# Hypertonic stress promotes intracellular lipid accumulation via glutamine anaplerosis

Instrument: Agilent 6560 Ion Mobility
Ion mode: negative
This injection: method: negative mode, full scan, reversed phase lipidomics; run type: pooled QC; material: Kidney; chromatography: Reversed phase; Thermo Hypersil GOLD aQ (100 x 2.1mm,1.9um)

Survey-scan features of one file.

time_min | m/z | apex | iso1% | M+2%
11.96 | 828.563 | 1.4e6 | 43 | 12
11.96 | 850.561 | 1.1e6 | 50 | 16
11.97 | 784.548 | 5.8e4 | 64 | 24
11.97 | 708.518 | 5.5e4 | 47 | 15
11.99 | 747.518 | 4.1e5 | - | -
11.99 | 1109.694 | 6.5e4 | 66 | 24
11.99 | 1063.689 | 3.3e4 | 61 | -
12.02 | 876.576 | 4.7e5 | 53 | 17
12.02 | 736.493 | 2.1e5 | 45 | -
12.02 | 758.501 | 7.9e4 | - | -
12.04 | 762.514 | 5.3e5 | 49 | 15
12.04 | 843.539 | 1.7e5 | 52 | 16
12.04 | 554.479 | 1.1e5 | 40 | -
12.07 | 773.534 | 1.5e6 | - | -
12.07 | 847.535 | 3.1e4 | 54 | -
12.09 | 800.546 | 5.4e5 | 48 | -
12.09 | 869.555 | 4.5e5 | 51 | 17
12.11 | 788.531 | 3.6e5 | 47 | 15
12.11 | 580.495 | 2.5e5 | 40 | 9
12.12 | 909.549 | 1.1e5 | 54 | -
12.12 | 808.541 | 1.0e5 | 46 | -
12.12 | 1515.085 | 6.1e4 | 87 | 44
12.14 | 740.547 | 6.5e6 | 40 | 9
12.14 | 720.498 | 7.1e5 | 47 | -
12.14 | 739.540 | 3.5e5 | - | -
12.14 | 1482.098 | 1.6e5 | 81 | 40
12.14 | 1462.049 | 3.9e4 | 78 | 46
12.14 | 767.501 | 3.8e4 | 43 | 18
12.17 | 712.492 | 9.0e4 | 44 | -
12.19 | 746.513 | 2.7e5 | - | -
12.19 | 661.520 | 5.6e4 | 57 | -
12.21 | 734.534 | 1.6e5 | 45 | 14
12.21 | 759.517 | 1.1e5 | - | -
12.21 | 473.400 | 4.6e4 | 38 | -
12.21 | 793.518 | 4.0e4 | - | -
12.24 | 859.535 | 1.6e6 | 49 | 14
12.24 | 810.565 | 2.2e5 | 50 | 15
12.24 | 814.560 | 3.6e4 | - | -
12.24 | 927.522 | 3.0e4 | 60 | -
12.26 | 760.547 | 1.6e5 | 45 | -
12.26 | 836.580 | 1.1e5 | 52 | -
12.27 | 722.509 | 9.7e4 | 47 | 12
12.27 | 819.536 | 4.6e4 | 46 | -
12.27 | 894.548 | 3.8e4 | - | -
12.29 | 826.561 | 2.4e6 | 49 | 14
12.29 | 1532.092 | 6.0e4 | 82 | -
12.29 | 818.519 | 4.0e4 | - | -
12.31 | 750.530 | 2.7e6 | 42 | 11
12.31 | 852.577 | 9.5e5 | 52 | 15
12.31 | 1456.063 | 3.2e4 | 82 | 42
12.31 | 1591.082 | 3.0e4 | 99 | -
12.32 | 1482.078 | 1.1e5 | 88 | 40
12.32 | 878.591 | 1.1e5 | 55 | 22
12.32 | 1558.105 | 9.8e4 | 95 | -
12.32 | 112.985 | 6.8e4 | - | -
12.34 | 844.534 | 7.9e4 | - | -
12.34 | 1584.120 | 5.4e4 | 101 | -
12.34 | 663.536 | 4.8e4 | 54 | 15
12.34 | 793.531 | 3.0e4 | - | -
12.36 | 776.546 | 7.7e6 | 43 | 11
12.36 | 738.509 | 8.5e5 | 44 | -
12.36 | 799.550 | 4.3e5 | - | -
12.36 | 1508.092 | 2.0e5 | 94 | 46
12.36 | 1453.099 | 5.1e4 | 90 | 48
12.36 | 1470.056 | 4.5e4 | 95 | -
12.36 | 1529.125 | 3.3e4 | 97 | -
12.36 | 708.498 | 3.1e4 | 43 | -
12.37 | 1479.111 | 3.1e5 | 93 | 44
12.37 | 687.545 | 1.0e5 | - | -
12.37 | 815.555 | 6.2e4 | 49 | 14
12.37 | 1441.075 | 3.8e4 | 89 | 46
12.37 | 1555.140 | 2.8e4 | 102 | 53
12.41 | 747.567 | 6.0e6 | 44 | 10
12.41 | 1450.131 | 1.4e5 | 90 | 43
12.41 | 809.519 | 4.5e4 | - | -
12.42 | 911.566 | 1.8e5 | 54 | 19
12.42 | 834.564 | 1.3e5 | - | -
12.42 | 1588.116 | 1.1e5 | 99 | 55
12.42 | 1467.090 | 3.4e4 | 85 | 49
12.42 | 1497.068 | 3.1e4 | - | -
12.42 | 810.576 | 2.7e4 | - | -
12.44 | 885.551 | 7.0e6 | 50 | 14
12.44 | 1505.124 | 1.4e5 | 90 | 44
12.44 | 1617.095 | 7.5e4 | 96 | -
12.44 | 1485.198 | 6.2e4 | 92 | 44
12.45 | 782.639 | 1.5e6 | 45 | 12
12.45 | 764.525 | 7.3e5 | 47 | 14
12.45 | 1643.110 | 7.3e4 | 95 | 52
12.45 | 781.632 | 6.4e4 | - | -
12.45 | 825.567 | 6.1e4 | - | -
12.45 | 1540.195 | 4.5e4 | 87 | 43
12.45 | 1623.186 | 3.3e4 | 98 | 52
12.47 | 835.536 | 1.1e6 | 47 | 14
12.47 | 1449.078 | 6.9e4 | - | -
12.47 | 860.576 | 5.1e4 | - | -
12.47 | 787.553 | 4.5e4 | - | -
12.47 | 1633.069 | 3.4e4 | 103 | 63
12.49 | 744.563 | 2.1e5 | 48 | -
12.49 | 1514.182 | 4.4e4 | 93 | 45
12.49 | 1484.149 | 3.3e4 | - | -
